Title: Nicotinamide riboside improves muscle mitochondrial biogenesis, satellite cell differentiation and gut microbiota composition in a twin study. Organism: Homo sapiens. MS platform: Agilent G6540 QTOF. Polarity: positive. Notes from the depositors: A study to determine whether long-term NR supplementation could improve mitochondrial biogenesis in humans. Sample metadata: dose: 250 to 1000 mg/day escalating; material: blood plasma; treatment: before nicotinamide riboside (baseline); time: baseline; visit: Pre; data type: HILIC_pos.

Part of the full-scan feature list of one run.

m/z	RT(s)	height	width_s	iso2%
708.498	132	5.8e2	18	-
702.534	132	5.7e2	13	-
199.178	132	4.9e2	4	-
144.102	132	4.9e2	7	-
147.982	132	3.7e2	7	-
237.231	133	6.0e2	14	-
492.250	133	4.6e2	4	-
428.337	133	9.2e2	43	-
229.198	133	7.9e2	7	-
257.221	133	7.7e2	5	-
239.150	133	7.6e2	10	-
224.129	133	6.3e2	15	-
359.125	133	5.6e2	21	-
210.161	133	5.4e2	6	-
365.344	133	4.8e2	7	-
372.348	133	4.1e2	12	-
222.114	134	3.7e2	6	-
309.299	134	3.6e2	6	-
498.259	134	8.4e2	4	-
428.386	134	6.1e2	12	-
279.159	134	4.3e2	7	-
251.152	134	4.0e2	3	-
223.215	134	3.7e2	10	-
105.954	135	1.4e3	56	-
336.318	135	1.1e3	14	-
665.459	135	3.8e2	16	-
172.133	135	3.6e2	7	-
452.278	136	8.2e2	5	-
271.094	136	7.1e2	4	-
601.470	136	5.0e2	27	-
153.138	136	4.5e2	13	-
354.339	136	4.1e2	11	-
147.056	136	4.0e2	7	-
325.200	136	3.6e2	8	-
226.181	136	6.2e2	16	-
312.155	136	4.9e2	9	-
528.431	136	4.2e2	7	-
422.346	136	3.6e2	20	-
114.054	137	9.9e2	6	-
680.342	137	8.0e2	4	-
482.328	137	6.6e2	9	-
131.162	137	6.1e2	10	-
227.155	137	6.1e2	4	-
300.201	137	4.9e2	4	-
208.170	137	4.3e2	7	-
296.149	137	1.5e3	4	-
299.139	137	1.1e3	5	-
659.512	137	5.1e2	9	-
658.356	137	4.7e2	4	-
347.311	137	4.3e2	7	-
629.501	137	3.7e2	22	-
356.077	138	3.9e2	17	-
150.127	138	3.6e2	13	-
203.064	139	7.3e2	18	-
381.337	139	5.7e2	5	-
213.196	139	5.4e2	7	-
239.148	139	1.0e3	3	-
488.282	139	5.8e2	5	-
141.102	139	5.0e2	5	-
346.130	139	3.9e2	5	-
347.316	139	3.6e2	3	-
276.198	140	8.7e2	5	-
585.478	140	5.1e2	20	-
272.232	140	5.8e2	15	-
171.149	140	5.3e2	19	-
408.332	140	4.0e2	9	-
746.563	140	3.8e2	15	-
157.170	140	3.7e2	11	-
262.254	141	8.1e2	6	-
484.307	141	6.3e2	5	-
199.180	141	3.9e2	4	-
199.131	142	8.1e2	20	-
111.092	142	6.6e2	4	-
167.154	142	4.0e2	7	-
193.146	143	5.6e2	5	-
391.286	143	5.1e2	15	-
386.123	143	5.1e2	16	-
251.156	143	4.7e2	5	-
280.236	143	4.3e2	12	-
234.222	144	5.6e2	13	-
156.111	144	5.5e2	6	-
133.076	144	5.4e2	18	-
716.550	144	3.6e2	13	-
396.360	145	5.1e2	19	-
283.176	145	4.8e2	7	-
429.336	145	4.3e2	5	-
344.224	145	3.6e2	6	-
162.128	145	4.1e2	13	-
155.082	145	4.0e2	6	-
148.112	145	3.7e2	7	-
276.195	146	9.2e2	10	-
282.279	146	8.3e2	13	-
181.135	146	6.0e2	13	-
388.258	146	5.1e2	7	-
262.249	146	4.8e2	4	-
256.176	146	3.6e2	9	-
336.317	147	1.1e3	9	-
760.585	147	4.5e2	12	-
372.347	147	3.8e2	8	-
782.564	147	3.6e2	4	-
237.233	147	6.4e2	35	-
385.349	147	5.0e2	18	-
236.939	147	4.1e2	7	-
290.285	147	3.8e2	5	-
364.306	148	4.5e2	8	-
369.346	148	4.2e2	20	-
223.218	148	4.0e2	4	-
326.148	148	6.1e2	3	-
359.127	148	4.0e2	6	-
498.403	149	4.4e2	15	-
228.158	149	3.8e2	4	-
408.329	149	3.8e2	2	-
158.117	150	9.0e2	3	-
707.492	150	7.5e2	19	-
142.097	150	6.5e2	10	-
759.573	150	5.0e2	24	-
538.536	150	4.3e2	15	-
688.519	150	3.9e2	25	-
923.013	151	1.2e3	40	-
319.284	151	5.3e2	21	-
262.253	151	5.2e2	4	-
316.320	151	4.7e2	5	-
229.197	151	4.6e2	18	-
528.434	151	5.0e2	18	-
272.235	153	6.2e2	17	-
538.542	153	5.8e2	5	-
309.297	153	4.8e2	26	-
659.514	153	4.4e2	13	-
260.150	153	9.8e2	4	-
59.060	153	7.3e2	15	-
181.170	153	5.7e2	10	-
242.224	153	5.2e2	9	-
386.124	153	5.0e2	32	-
483.408	154	1.7e3	97	-
251.156	154	5.7e2	12	-
237.230	154	5.0e2	4	-
62.929	154	4.6e2	3	-
174.125	154	4.4e2	2	-
472.375	154	3.7e2	10	-
358.092	155	8.0e2	10	-
557.446	155	5.9e2	38	-
136.051	155	5.1e2	18	-
325.202	155	4.4e2	23	-
122.081	155	1.5e3	7	-
279.169	155	1.1e3	4	-
300.039	155	8.4e2	3	-
239.150	155	7.9e2	10	-
210.161	155	5.0e2	13	-
585.472	155	4.8e2	16	-
363.309	155	4.7e2	4	-
334.135	155	4.4e2	4	-
429.342	155	3.9e2	13	-
259.014	156	1.3e3	4	-
336.312	156	1.2e3	8	-
359.124	156	9.9e2	6	-
469.391	156	8.4e2	16	-
347.313	156	8.1e2	3	-
266.171	156	5.4e2	13	-
288.089	156	5.1e2	9	-
708.495	156	5.0e2	13	-
158.067	156	4.7e2	9	-
337.142	156	1.2e3	6	-
190.050	156	9.3e2	4	-
382.378	156	8.1e2	12	-
250.178	156	4.3e2	11	-
406.328	156	3.8e2	12	-
114.054	157	8.0e2	4	-
364.141	157	4.4e2	5	-
143.118	158	1.2e3	9	-
157.170	158	6.7e2	11	-
109.076	158	6.4e2	10	-
197.127	158	5.2e2	6	-
213.143	158	4.7e2	10	-
172.096	158	4.3e2	15	-
126.110	158	3.7e2	9	-
494.813	158	8.9e2	4	-
283.174	158	4.8e2	5	-
322.289	159	6.9e2	5	-
398.374	159	4.4e2	10	-
454.397	159	3.8e2	10	-
147.983	159	3.6e2	7	-
316.321	159	7.3e2	14	-
195.149	159	4.5e2	12	-
153.139	159	4.1e2	9	-
354.341	159	3.9e2	5	-
209.103	160	1.0e3	4	-
282.281	160	6.8e2	2	-
231.084	160	6.8e2	5	-
90.935	160	5.7e2	13	-
290.285	160	3.7e2	10	-
542.425	161	3.6e2	8	-
199.131	161	7.0e2	4	-
363.306	161	6.1e2	4	-
251.184	161	5.6e2	15	-
229.200	161	4.3e2	6	-
334.302	161	4.2e2	6	-
759.577	161	4.0e2	5	-
279.160	161	3.6e2	9	-
227.172	162	1.2e3	9	-
212.141	162	1.1e3	5	-
391.341	162	6.9e2	14	-
174.998	162	4.4e2	6	-
409.371	162	8.3e2	37	-
193.142	162	7.8e2	4	-
300.142	162	3.8e2	5	-
528.428	162	3.6e2	4	-
319.280	162	3.6e2	5	-
336.316	163	1.1e3	10	-
141.102	163	4.2e2	18	-
265.114	163	4.0e2	7	-
262.253	163	3.8e2	11	-
682.354	164	7.5e2	5	-
660.377	164	7.2e2	6	-
210.162	164	5.8e2	7	-
146.116	164	5.1e2	7	-
251.156	164	4.7e2	7	-
365.345	164	4.2e2	5	-
496.339	164	8.9e2	7	-
131.163	164	4.2e2	4	-
675.676	164	4.0e2	34	-
312.158	165	7.1e2	19	-
195.185	165	5.2e2	16	-
274.017	165	5.1e2	10	-
185.164	165	4.6e2	4	-
142.098	165	4.5e2	13	-
224.127	166	6.0e2	7	-
440.381	166	5.5e2	20	-
364.341	166	1.8e3	108	-
236.937	166	4.3e2	5	-
260.872	166	3.9e2	3	-
318.189	167	7.9e2	3	-
195.149	167	5.5e2	6	-
229.196	167	4.8e2	7	-
651.532	167	3.7e2	3	-
227.174	167	1.4e3	34	-
359.122	167	7.1e2	5	-
410.347	167	4.6e2	26	-
364.197	168	5.3e2	5	-
252.206	168	4.4e2	9	-
112.039	168	4.3e2	10	-
214.180	168	4.1e2	5	-
164.128	169	6.3e2	4	-
520.343	169	4.5e2	6	-
453.397	169	1.1e3	9	-
168.122	169	7.1e2	12	-
173.130	169	6.2e2	6	-
244.264	169	5.5e2	6	-
156.112	169	4.2e2	21	-
931.525	169	3.7e2	6	-
334.139	169	3.7e2	6	-
627.533	170	1.9e3	6	18
158.118	170	1.3e3	4	-
909.547	170	1.0e3	6	-
224.129	170	6.2e2	4	-
155.117	170	5.0e2	10	-
133.076	170	4.0e2	6	-
280.238	170	7.1e2	6	-
227.155	170	5.6e2	4	-
162.127	170	5.6e2	16	-
309.297	170	5.5e2	13	-
710.205	170	4.8e2	23	-
344.227	170	3.8e2	10	-
167.074	171	1.4e3	4	-
316.322	171	7.7e2	4	-
391.341	171	7.5e2	17	-
89.060	171	5.6e2	23	-
385.348	171	4.5e2	7	-
185.164	171	4.2e2	27	-
153.138	171	4.2e2	12	-
243.286	172	9.7e2	6	-
244.191	173	1.2e3	27	-
242.221	173	6.2e2	16	-
119.089	173	6.1e2	34	-
255.208	173	5.2e2	6	-
300.204	173	4.8e2	5	-
199.180	173	4.0e2	27	-
333.300	173	9.0e2	17	-
180.102	173	8.9e2	5	-
557.443	173	6.6e2	8	-
111.056	173	5.8e2	10	-
364.310	175	6.4e2	4	-
171.149	175	5.0e2	9	-
484.411	175	4.4e2	10	-
311.314	176	1.3e3	26	-
351.330	176	6.6e2	35	-
428.386	176	5.6e2	9	-
679.511	176	4.9e2	33	-
325.198	176	4.4e2	4	-
203.063	177	6.3e2	13	-
272.234	177	5.6e2	14	-
213.142	177	5.0e2	15	-
172.096	177	4.8e2	6	-
158.067	177	4.2e2	4	-
881.520	177	4.0e2	4	-
265.115	177	3.9e2	12	-
599.502	178	8.4e2	4	-
688.521	178	4.8e2	26	-
226.180	178	8.0e2	35	-
157.134	178	6.6e2	13	-
372.271	178	5.4e2	7	-
440.383	178	5.2e2	12	-
114.091	178	5.1e2	13	-
737.218	178	3.7e2	9	-
450.321	178	3.6e2	12	-
571.461	179	9.2e2	24	-
319.282	179	4.4e2	6	-
294.256	179	4.1e2	9	-
139.123	180	1.3e3	26	-
395.356	180	1.3e3	80	-
251.157	180	4.3e2	5	-
659.512	180	4.3e2	32	-
224.129	180	4.3e2	5	-
629.500	180	4.1e2	19	-
131.161	180	3.6e2	5	-
227.177	180	1.3e3	5	-
129.102	180	9.7e2	11	-
158.963	180	6.7e2	16	-
672.525	180	5.1e2	16	-
105.042	180	4.4e2	10	-
231.170	180	4.4e2	6	-
133.079	180	4.2e2	9	-
283.173	180	4.1e2	13	-
266.175	181	5.1e2	9	-
330.098	181	3.7e2	6	-
316.321	181	5.6e2	10	-
309.297	181	5.2e2	11	-
454.374	181	3.9e2	7	-
537.536	182	1.3e3	65	-
541.449	183	6.9e2	17	-
229.200	183	5.3e2	5	-
142.097	183	4.7e2	9	-
406.329	183	3.5e2	12	-
199.129	183	8.1e2	9	-
197.127	183	6.3e2	6	-
347.314	183	4.9e2	20	-
337.315	183	3.9e2	4	-
470.368	183	3.8e2	7	-
410.348	183	3.6e2	7	-
203.064	184	8.5e2	16	-
150.113	184	6.5e2	5	-
359.122	184	6.0e2	20	-
242.218	184	4.3e2	5	-
276.196	184	1.1e3	35	-
266.222	184	7.1e2	31	-
244.189	184	6.1e2	2	-
391.345	184	5.8e2	7	-
319.284	184	4.1e2	10	-
746.558	184	3.7e2	26	-
336.313	185	1.1e3	21	-
242.223	185	9.7e2	8	-
365.343	185	5.6e2	18	-
289.293	185	5.5e2	16	-
538.538	186	4.9e2	20	-
174.125	186	4.2e2	4	-
282.279	186	1.0e3	13	-
243.136	186	6.5e2	16	-
322.286	186	6.2e2	5	-
243.209	186	5.3e2	14	-
708.497	187	6.0e2	10	-
131.162	187	4.9e2	23	-
86.908	188	1.5e3	4	-
114.061	188	6.3e2	5	-
257.223	188	5.9e2	20	-
132.102	188	1.9e3	17	-
125.938	188	7.3e2	5	-
127.935	188	5.3e2	2	-
381.341	189	6.6e2	18	-
665.459	189	4.7e2	13	-
300.202	189	6.4e2	13	-
428.382	189	6.1e2	18	-
155.118	189	3.8e2	10	-
224.129	189	3.6e2	6	-
628.500	190	8.6e2	24	-
391.341	190	7.3e2	5	-
290.283	190	5.6e2	8	-
90.935	190	5.1e2	13	-
454.374	190	4.0e2	8	-
365.344	191	4.5e2	8	-
337.313	191	4.0e2	6	-
59.060	191	6.0e2	3	-
145.103	191	5.0e2	6	-
157.170	191	4.8e2	17	-
206.190	191	4.2e2	9	-
396.353	191	3.8e2	13	-
114.055	192	8.6e2	6	-
363.312	192	7.3e2	8	-
210.160	192	5.2e2	4	-
538.541	192	4.6e2	7	-
325.200	192	4.3e2	8	-
251.155	192	3.6e2	10	-
213.196	193	6.6e2	4	-
237.230	193	4.8e2	4	-
585.477	193	4.8e2	13	-
195.149	193	4.5e2	7	-
181.135	193	4.5e2	3	-
142.097	193	4.2e2	5	-
144.102	194	1.9e3	5	-
469.393	194	8.2e2	40	-
312.159	194	4.6e2	6	-
222.112	194	4.4e2	6	-
